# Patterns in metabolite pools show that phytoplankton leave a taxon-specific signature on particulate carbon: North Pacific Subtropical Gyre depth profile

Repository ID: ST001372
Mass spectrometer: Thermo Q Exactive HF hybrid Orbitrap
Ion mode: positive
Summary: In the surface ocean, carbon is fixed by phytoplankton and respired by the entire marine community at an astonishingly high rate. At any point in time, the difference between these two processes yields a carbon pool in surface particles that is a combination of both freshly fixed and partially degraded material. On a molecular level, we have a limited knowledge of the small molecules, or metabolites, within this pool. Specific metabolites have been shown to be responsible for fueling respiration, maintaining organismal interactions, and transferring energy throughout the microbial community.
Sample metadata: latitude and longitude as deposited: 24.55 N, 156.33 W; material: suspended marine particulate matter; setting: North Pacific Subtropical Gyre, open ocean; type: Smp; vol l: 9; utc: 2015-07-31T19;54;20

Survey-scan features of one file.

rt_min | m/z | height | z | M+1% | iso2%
3.00 | 132.102 | 4.9e4 | - | - | -
3.00 | 213.160 | 4.8e4 | - | - | -
3.00 | 240.181 | 4.2e4 | - | - | -
3.00 | 153.055 | 4.0e4 | - | - | -
3.00 | 149.092 | 1.1e5 | - | - | -
3.00 | 115.964 | 6.2e4 | - | - | -
3.00 | 190.032 | 4.9e4 | - | - | -
3.01 | 161.056 | 8.5e4 | - | - | -
3.01 | 117.074 | 4.2e4 | - | - | -
3.01 | 97.515 | 4.4e4 | - | - | -
3.01 | 157.061 | 4.1e4 | - | - | -
3.02 | 208.191 | 2.5e5 | - | - | -
3.02 | 180.160 | 2.1e5 | - | - | -
3.02 | 204.098 | 4.1e4 | - | - | -
3.04 | 243.183 | 1.4e5 | - | - | -
3.04 | 289.128 | 9.3e4 | - | - | -
3.04 | 197.097 | 5.5e4 | - | - | -
3.04 | 359.134 | 4.6e4 | - | - | -
3.04 | 196.091 | 2.1e5 | 1 | 24 | -
3.04 | 187.119 | 5.2e4 | - | - | -
3.04 | 269.211 | 3.9e4 | - | - | -
3.05 | 134.045 | 2.5e5 | - | - | -
3.05 | 218.073 | 5.7e4 | - | - | -
3.05 | 213.135 | 4.2e4 | - | - | -
3.05 | 150.085 | 1.4e5 | - | - | -
3.05 | 180.575 | 6.6e4 | - | - | -
3.06 | 143.045 | 7.4e4 | - | - | -
3.06 | 214.115 | 6.1e4 | - | - | -
3.07 | 151.092 | 5.0e4 | - | - | -
3.08 | 171.101 | 5.6e4 | - | - | -
3.08 | 201.135 | 4.1e4 | - | - | -
3.09 | 172.108 | 2.9e5 | - | - | -
3.09 | 159.077 | 1.1e5 | - | - | -
3.10 | 151.112 | 4.4e4 | - | - | -
3.10 | 150.040 | 4.3e4 | - | - | -
3.12 | 95.086 | 1.4e5 | - | - | -
3.12 | 133.061 | 3.1e5 | - | - | -
3.12 | 135.077 | 2.4e5 | - | - | -
3.12 | 152.082 | 7.3e4 | - | - | -
3.12 | 271.227 | 7.0e4 | - | - | -
3.12 | 162.087 | 6.3e4 | - | - | -
3.12 | 171.088 | 5.5e4 | - | - | -
3.14 | 102.055 | 6.5e5 | - | - | -
3.14 | 116.082 | 3.5e5 | - | - | -
3.14 | 145.061 | 2.6e5 | - | - | -
3.14 | 147.113 | 4.1e4 | - | - | -
3.14 | 215.164 | 3.9e4 | - | - | -
3.14 | 90.056 | 6.5e5 | - | - | -
3.14 | 106.050 | 2.7e5 | - | - | -
3.14 | 120.066 | 1.0e5 | - | - | -
3.14 | 171.102 | 5.3e4 | - | - | -
3.14 | 133.086 | 4.4e4 | - | - | -
3.14 | 217.107 | 4.1e4 | - | - | -
3.15 | 141.055 | 4.6e4 | - | - | -
3.15 | 124.051 | 4.3e4 | - | - | -
3.15 | 183.138 | 4.0e4 | - | - | -
3.16 | 104.071 | 4.8e5 | - | - | -
3.16 | 129.102 | 3.0e5 | - | - | -
3.16 | 145.050 | 1.4e5 | - | - | -
3.16 | 245.096 | 7.8e4 | - | - | -
3.16 | 439.102 | 6.6e4 | - | - | -
3.16 | 171.102 | 6.5e4 | - | - | -
3.16 | 185.117 | 6.1e4 | - | - | -
3.16 | 132.102 | 5.0e4 | - | - | -
3.16 | 173.117 | 4.8e4 | - | - | -
3.16 | 125.108 | 4.0e4 | - | - | -
3.19 | 117.074 | 4.1e4 | - | - | -
3.19 | 221.170 | 1.4e5 | 2 | 25 | -
3.20 | 184.108 | 8.5e4 | - | - | -
3.20 | 130.069 | 7.1e4 | - | - | -
3.21 | 171.102 | 5.3e4 | - | - | -
3.21 | 200.038 | 1.7e5 | - | - | -
3.21 | 176.972 | 1.6e5 | - | - | -
3.21 | 129.055 | 1.4e5 | - | - | -
3.21 | 181.122 | 5.5e4 | - | - | -
3.21 | 196.126 | 4.4e4 | - | - | -
3.21 | 113.035 | 4.3e4 | - | - | -
3.24 | 289.128 | 6.1e4 | - | - | -
3.24 | 171.101 | 5.9e4 | - | - | -
3.24 | 199.133 | 3.9e4 | - | - | -
3.25 | 123.081 | 4.3e4 | - | - | -
3.25 | 334.140 | 8.8e4 | - | - | -
3.25 | 284.140 | 5.2e4 | - | - | -
3.26 | 214.064 | 6.3e4 | - | - | -
3.26 | 118.062 | 4.4e4 | - | - | -
3.26 | 393.153 | 3.9e4 | - | - | -
3.28 | 174.124 | 1.1e5 | - | - | -
3.28 | 142.061 | 9.4e4 | - | - | -
3.28 | 320.171 | 4.3e4 | - | - | -
3.29 | 98.513 | 6.0e5 | - | - | -
3.29 | 168.113 | 1.2e5 | - | - | -
3.29 | 96.069 | 3.9e4 | - | - | -
3.30 | 279.159 | 8.5e4 | - | - | -
3.30 | 157.029 | 4.8e4 | - | - | -
3.30 | 155.093 | 1.5e5 | - | - | -
3.30 | 99.513 | 5.1e4 | - | - | -
3.30 | 180.575 | 5.0e4 | - | - | -
3.31 | 128.951 | 1.2e5 | - | - | -
3.31 | 144.113 | 3.9e5 | - | - | -
3.31 | 185.140 | 8.6e4 | - | - | -
3.32 | 115.087 | 4.3e5 | - | - | -
3.32 | 158.093 | 3.1e5 | - | - | -
3.32 | 130.061 | 1.7e5 | - | - | -
3.32 | 185.104 | 5.9e4 | - | - | -
3.33 | 101.108 | 8.6e4 | - | - | -
3.33 | 123.044 | 7.0e4 | - | - | -
3.34 | 129.128 | 9.7e4 | - | - | -
3.34 | 184.986 | 9.4e4 | - | - | -
3.34 | 171.101 | 8.1e4 | - | - | -
3.34 | 99.075 | 6.5e4 | - | - | -
3.34 | 171.124 | 5.9e4 | - | - | -
3.34 | 167.129 | 3.5e5 | - | - | -
3.34 | 137.082 | 2.6e5 | - | - | -
3.34 | 186.124 | 5.3e4 | - | - | -
3.35 | 150.103 | 2.1e5 | - | - | -
3.35 | 169.145 | 2.0e5 | - | - | -
3.35 | 199.119 | 7.8e4 | - | - | -
3.35 | 142.052 | 5.9e4 | - | - | -
3.35 | 148.087 | 4.7e4 | - | - | -
3.35 | 141.006 | 4.0e4 | - | - | -
3.35 | 152.118 | 1.8e5 | - | - | -
3.35 | 191.129 | 4.0e4 | - | - | -
3.35 | 157.061 | 3.9e4 | - | - | -
3.36 | 169.109 | 8.1e4 | - | - | -
3.36 | 240.181 | 4.2e4 | - | - | -
3.36 | 313.128 | 9.3e4 | - | - | -
3.36 | 163.075 | 5.5e4 | - | - | -
3.36 | 245.096 | 4.3e4 | - | - | -
3.36 | 399.347 | 4.2e4 | - | - | -
3.36 | 148.019 | 4.0e4 | - | - | -
3.36 | 137.107 | 4.0e4 | - | - | -
3.37 | 131.045 | 1.4e5 | - | - | -
3.37 | 200.972 | 7.1e4 | - | - | -
3.37 | 200.991 | 4.2e4 | - | - | -
3.38 | 348.166 | 4.9e4 | - | - | -
3.38 | 95.061 | 1.4e5 | - | - | -
3.39 | 109.076 | 4.9e5 | - | - | -
3.39 | 130.098 | 2.8e5 | - | - | -
3.39 | 128.082 | 2.7e5 | - | - | -
3.39 | 138.103 | 2.6e5 | - | - | -
3.39 | 109.029 | 1.8e5 | - | - | -
3.39 | 107.061 | 8.0e4 | - | - | -
3.39 | 206.140 | 5.9e4 | - | - | -
3.39 | 123.092 | 4.6e4 | - | - | -
3.39 | 211.119 | 7.3e4 | - | - | -
3.39 | 167.093 | 5.7e4 | - | - | -
3.40 | 132.113 | 6.3e4 | - | - | -
3.40 | 171.102 | 6.0e4 | - | - | -
3.40 | 145.050 | 1.7e5 | - | - | -
3.40 | 141.055 | 5.3e4 | - | - | -
3.40 | 173.117 | 4.3e4 | - | - | -
3.40 | 137.065 | 4.0e4 | - | - | -
3.41 | 214.064 | 5.5e4 | - | - | -
3.41 | 178.109 | 5.1e4 | - | - | -
3.43 | 214.115 | 5.4e4 | - | - | -
3.44 | 150.025 | 2.3e5 | - | - | -
3.44 | 250.076 | 6.3e4 | - | - | -
3.44 | 299.042 | 3.0e5 | 1 | 15 | -
3.44 | 183.022 | 1.3e5 | - | - | -
3.44 | 153.028 | 5.0e4 | - | - | -
3.44 | 164.042 | 4.3e4 | - | - | -
3.44 | 199.017 | 4.0e4 | - | - | -
3.45 | 119.061 | 6.2e5 | 1 | 10 | -
3.45 | 166.020 | 6.5e4 | - | - | -
3.45 | 216.983 | 5.5e4 | - | - | -
3.45 | 132.102 | 5.1e4 | - | - | -
3.45 | 175.097 | 4.0e4 | - | - | -
3.45 | 181.050 | 7.1e4 | - | - | -
3.45 | 190.044 | 4.7e4 | - | - | -
3.45 | 180.124 | 4.3e4 | - | - | -
3.46 | 163.039 | 4.4e5 | - | - | -
3.46 | 122.072 | 3.9e5 | - | - | -
3.47 | 141.114 | 9.6e4 | - | - | -
3.47 | 118.062 | 4.0e4 | - | - | -
3.47 | 260.001 | 4.9e4 | - | - | -
3.48 | 145.050 | 6.5e5 | - | - | -
3.48 | 141.047 | 5.4e5 | 1 | 13 | -
3.48 | 109.029 | 5.1e5 | - | - | -
3.48 | 115.039 | 5.1e5 | - | - | -
3.48 | 129.055 | 4.8e5 | - | - | -
3.48 | 113.024 | 2.1e5 | - | - | -
3.48 | 126.055 | 1.5e5 | - | - | -
3.48 | 141.055 | 1.2e5 | - | - | -
3.48 | 214.064 | 5.3e4 | - | - | -
3.48 | 138.055 | 4.7e4 | - | - | -
3.48 | 230.065 | 4.3e4 | - | - | -
3.48 | 140.071 | 4.2e4 | - | - | -
3.48 | 199.097 | 4.0e4 | - | - | -
3.49 | 126.006 | 4.7e4 | - | - | -
3.49 | 180.575 | 4.2e4 | - | - | -
3.49 | 165.114 | 2.6e5 | - | - | -
3.49 | 181.109 | 1.5e5 | - | - | -
3.49 | 218.975 | 5.7e4 | - | - | -
3.49 | 154.086 | 4.8e4 | - | - | -
3.50 | 115.123 | 7.0e4 | - | - | -
3.50 | 142.134 | 5.7e4 | - | - | -
3.51 | 142.051 | 4.3e4 | - | - | -
3.52 | 100.051 | 9.7e4 | - | - | -
3.53 | 158.003 | 7.0e4 | - | - | -
3.53 | 100.059 | 5.7e4 | - | - | -
3.54 | 109.029 | 2.5e5 | - | - | -
3.54 | 142.051 | 4.7e4 | - | - | -
3.54 | 183.088 | 4.4e4 | - | - | -
3.54 | 200.991 | 4.0e4 | - | - | -
3.56 | 120.066 | 5.5e4 | - | - | -
3.57 | 216.096 | 1.2e5 | - | - | -
3.57 | 418.553 | 4.8e4 | - | - | -
3.57 | 210.019 | 4.7e4 | - | - | -
3.58 | 200.991 | 4.7e4 | - | - | -
3.59 | 94.546 | 2.0e5 | - | - | -
3.59 | 271.118 | 7.3e4 | - | - | -
3.59 | 273.167 | 5.2e4 | - | - | -
3.60 | 99.092 | 4.4e5 | - | - | -
3.60 | 139.098 | 3.6e5 | - | - | -
3.60 | 138.066 | 2.3e5 | - | - | -
3.60 | 154.098 | 1.6e5 | - | - | -
3.60 | 140.118 | 1.4e5 | - | - | -
3.60 | 156.113 | 9.9e4 | - | - | -
3.60 | 168.077 | 9.6e4 | - | - | -
3.60 | 154.134 | 9.6e4 | - | - | -
3.60 | 171.101 | 5.0e4 | - | - | -
3.61 | 144.077 | 1.8e5 | - | - | -
3.61 | 112.095 | 1.1e5 | - | - | -
3.61 | 141.085 | 7.0e4 | - | - | -
3.61 | 251.185 | 5.1e4 | - | - | -
3.61 | 181.050 | 4.0e4 | - | - | -
3.61 | 163.098 | 8.8e4 | - | - | -
3.61 | 180.574 | 5.9e4 | - | - | -
3.61 | 214.115 | 4.8e4 | - | - | -
3.62 | 200.991 | 4.6e4 | - | - | -
3.63 | 432.281 | 1.8e5 | 1 | 17 | -
3.63 | 153.114 | 9.0e4 | - | - | -
3.63 | 415.254 | 5.8e4 | - | - | -
3.63 | 316.223 | 4.1e4 | - | - | -
3.63 | 216.095 | 1.2e5 | - | - | -
3.63 | 171.102 | 5.2e4 | - | - | -
3.63 | 334.186 | 4.6e4 | - | - | -
3.63 | 460.312 | 4.4e4 | - | - | -
3.63 | 111.081 | 4.3e4 | - | - | -
3.63 | 436.343 | 4.3e4 | - | - | -
3.63 | 98.014 | 3.8e4 | - | - | -
3.64 | 200.991 | 5.0e4 | - | - | -
3.65 | 304.691 | 4.2e4 | - | - | -
3.66 | 273.116 | 6.4e4 | - | - | -
3.66 | 274.090 | 4.2e4 | - | - | -
3.67 | 142.052 | 5.3e4 | - | - | -
3.67 | 214.064 | 4.7e4 | - | - | -
3.67 | 98.097 | 7.1e4 | - | - | -
3.67 | 141.007 | 5.0e4 | - | - | -
3.67 | 179.129 | 4.1e4 | - | - | -
3.67 | 399.347 | 3.9e4 | - | - | -
3.68 | 171.101 | 5.3e4 | - | - | -
3.68 | 112.087 | 2.9e5 | - | - | -
3.69 | 99.045 | 5.6e5 | - | - | -
3.69 | 129.055 | 5.6e5 | - | - | -
3.69 | 113.060 | 3.9e5 | - | - | -
3.69 | 115.039 | 3.8e5 | - | - | -
3.69 | 141.047 | 3.4e5 | - | - | -
3.69 | 145.050 | 2.8e5 | - | - | -
3.69 | 168.066 | 2.3e5 | - | - | -
3.69 | 126.055 | 1.9e5 | - | - | -
3.69 | 141.055 | 1.7e5 | - | - | -
3.70 | 95.044 | 4.6e5 | - | - | -
3.70 | 94.546 | 4.0e5 | - | - | -
3.70 | 94.547 | 2.5e5 | - | - | -
3.70 | 165.068 | 1.8e5 | - | - | -
3.70 | 182.033 | 1.5e5 | - | - | -
3.70 | 114.559 | 1.5e5 | - | - | -
3.70 | 241.105 | 7.9e4 | - | - | -
3.70 | 184.030 | 5.5e4 | - | - | -
3.70 | 95.546 | 5.3e4 | - | - | -
3.70 | 181.072 | 1.0e5 | - | - | -
3.70 | 142.052 | 7.7e4 | - | - | -
3.70 | 159.017 | 4.0e4 | - | - | -
3.71 | 192.062 | 4.2e5 | 1 | 13 | 13
3.71 | 111.522 | 3.9e4 | - | - | -
3.72 | 250.180 | 5.1e4 | - | - | -
3.72 | 194.041 | 4.2e4 | - | - | -
3.72 | 416.249 | 2.8e5 | 1 | 20 | -
3.72 | 399.223 | 1.4e5 | - | - | -
3.72 | 444.281 | 1.2e5 | - | - | -
3.72 | 180.575 | 7.5e4 | - | - | -
3.72 | 446.260 | 6.2e4 | - | - | -
3.72 | 130.008 | 4.0e4 | - | - | -
3.72 | 135.081 | 3.9e4 | - | - | -
3.73 | 139.982 | 7.0e4 | - | - | -
3.73 | 421.205 | 2.2e5 | 1 | 18 | -
3.74 | 239.089 | 3.2e5 | - | - | -
3.74 | 262.165 | 1.0e5 | - | - | -
3.75 | 217.107 | 5.9e5 | 1 | 9 | -
3.75 | 335.170 | 1.7e5 | - | - | -
3.75 | 234.134 | 9.6e4 | - | - | -
3.75 | 173.081 | 8.2e4 | - | - | -
3.76 | 375.163 | 4.9e5 | 1 | 16 | -
3.76 | 171.102 | 5.1e4 | - | - | -
3.76 | 115.051 | 6.0e5 | - | - | -
3.76 | 370.208 | 3.8e5 | 1 | 16 | -
3.76 | 398.239 | 2.5e5 | 1 | 18 | -
3.76 | 260.186 | 1.7e5 | - | - | -
3.76 | 279.171 | 1.0e5 | - | - | -
3.76 | 129.055 | 8.4e4 | - | - | -
3.76 | 331.137 | 4.0e4 | - | - | -
3.77 | 125.091 | 1.0e5 | - | - | -
3.77 | 353.217 | 7.3e4 | - | - | -
3.77 | 214.064 | 4.8e4 | - | - | -
3.77 | 200.991 | 4.6e4 | - | - | -
3.78 | 142.052 | 5.5e4 | - | - | -
3.79 | 180.575 | 4.7e4 | - | - | -
3.81 | 111.081 | 3.9e4 | - | - | -
3.83 | 171.102 | 4.2e4 | - | - | -
3.84 | 200.991 | 5.2e4 | - | - | -
3.85 | 343.137 | 8.2e4 | - | - | -
3.85 | 142.051 | 3.9e4 | - | - | -
3.85 | 338.181 | 4.9e4 | - | - | -
3.85 | 123.045 | 4.2e4 | - | - | -
3.86 | 375.163 | 2.3e5 | 1 | 17 | -
3.86 | 398.239 | 1.3e5 | - | - | -
3.86 | 335.170 | 1.1e5 | - | - | -
3.86 | 366.213 | 5.3e4 | - | - | -
3.86 | 370.208 | 1.8e5 | 1 | 20 | -
3.87 | 151.098 | 7.0e4 | - | - | -
3.87 | 151.092 | 5.3e4 | - | - | -
3.88 | 111.021 | 3.9e5 | - | - | -
3.88 | 329.150 | 5.6e4 | - | - | -
3.89 | 171.101 | 4.7e4 | - | - | -
3.89 | 216.095 | 1.1e5 | - | - | -
3.89 | 231.123 | 4.0e4 | - | - | -
3.90 | 123.045 | 4.3e4 | - | - | -
3.91 | 210.110 | 4.5e4 | - | - | -
3.92 | 170.118 | 1.9e5 | - | - | -
3.92 | 142.123 | 9.2e4 | - | - | -
3.92 | 233.186 | 9.7e4 | - | - | -
3.92 | 172.133 | 7.2e4 | - | - | -
3.93 | 188.564 | 1.6e5 | - | - | -
3.93 | 188.128 | 1.4e5 | - | - | -
3.93 | 158.961 | 5.1e5 | - | - | -
3.93 | 111.021 | 4.2e5 | - | - | -
3.93 | 152.017 | 3.2e5 | 1 | 8 | -
3.93 | 146.060 | 2.5e5 | - | - | -
3.94 | 137.065 | 4.5e4 | - | - | -
3.94 | 216.096 | 1.3e5 | - | - | -
3.94 | 180.575 | 4.4e4 | - | - | -
3.95 | 171.102 | 5.3e4 | - | - | -
3.96 | 111.044 | 2.1e5 | - | - | -
3.97 | 196.550 | 7.5e4 | - | - | -
3.97 | 111.081 | 4.6e4 | - | - | -
3.98 | 350.218 | 4.4e5 | 1 | 15 | -
3.98 | 287.149 | 2.8e5 | 1 | 17 | -
3.98 | 211.097 | 4.5e4 | - | - | -
3.98 | 322.186 | 1.1e5 | - | - | -
3.98 | 327.142 | 1.0e5 | - | - | -
3.98 | 229.107 | 5.9e4 | - | - | -
3.99 | 110.072 | 1.7e5 | - | - | -
4.00 | 290.160 | 5.6e4 | - | - | -
4.01 | 111.522 | 5.0e4 | - | - | -
4.02 | 342.153 | 4.4e5 | 1 | 14 | -
4.02 | 365.229 | 9.1e4 | - | - | -
4.02 | 243.123 | 5.1e4 | - | - | -
4.02 | 214.116 | 4.4e4 | - | - | -
4.02 | 306.191 | 3.9e4 | - | - | -
4.03 | 214.064 | 4.8e4 | - | - | -
4.04 | 231.116 | 3.8e5 | - | - | -
4.04 | 115.039 | 1.1e5 | - | - | -
4.04 | 129.055 | 1.1e5 | - | - | -
4.04 | 171.102 | 5.1e4 | - | - | -
4.04 | 196.126 | 4.7e4 | - | - | -
4.04 | 132.102 | 4.3e4 | - | - | -
4.04 | 199.133 | 4.1e4 | - | - | -
4.04 | 175.097 | 4.1e4 | - | - | -
4.04 | 111.081 | 4.0e4 | - | - | -
4.04 | 173.117 | 4.0e4 | - | - | -
4.04 | 141.055 | 4.0e4 | - | - | -
4.05 | 329.150 | 4.5e4 | - | - | -
4.05 | 213.116 | 3.9e4 | - | - | -
4.07 | 145.050 | 1.2e5 | - | - | -
4.07 | 304.166 | 3.9e4 | - | - | -
4.08 | 216.096 | 1.1e5 | - | - | -
4.08 | 171.101 | 4.1e4 | - | - | -
4.09 | 327.142 | 6.1e4 | - | - | -
4.10 | 350.218 | 2.7e5 | 1 | 19 | -
4.10 | 287.149 | 2.0e5 | - | - | -
4.10 | 322.186 | 5.5e4 | - | - | -
4.12 | 94.546 | 1.4e5 | - | - | -
4.12 | 126.055 | 8.5e4 | - | - | -
4.12 | 171.006 | 6.5e4 | - | - | -
4.12 | 171.102 | 4.7e4 | - | - | -
4.12 | 163.112 | 4.6e4 | - | - | -
4.13 | 129.055 | 1.4e5 | - | - | -
4.13 | 109.029 | 1.1e5 | - | - | -
4.13 | 115.039 | 1.0e5 | - | - | -
4.14 | 476.307 | 9.6e4 | - | - | -
4.14 | 111.021 | 4.3e5 | - | - | -
4.15 | 343.137 | 2.0e5 | - | - | -
4.15 | 366.213 | 9.0e4 | - | - | -
4.15 | 338.181 | 6.3e4 | - | - | -
4.15 | 279.171 | 1.5e5 | 1 | 18 | -
4.15 | 94.547 | 1.1e5 | - | - | -
4.15 | 321.155 | 4.4e4 | - | - | -
4.16 | 109.029 | 6.2e5 | - | - | -
4.16 | 129.055 | 5.6e5 | - | - | -
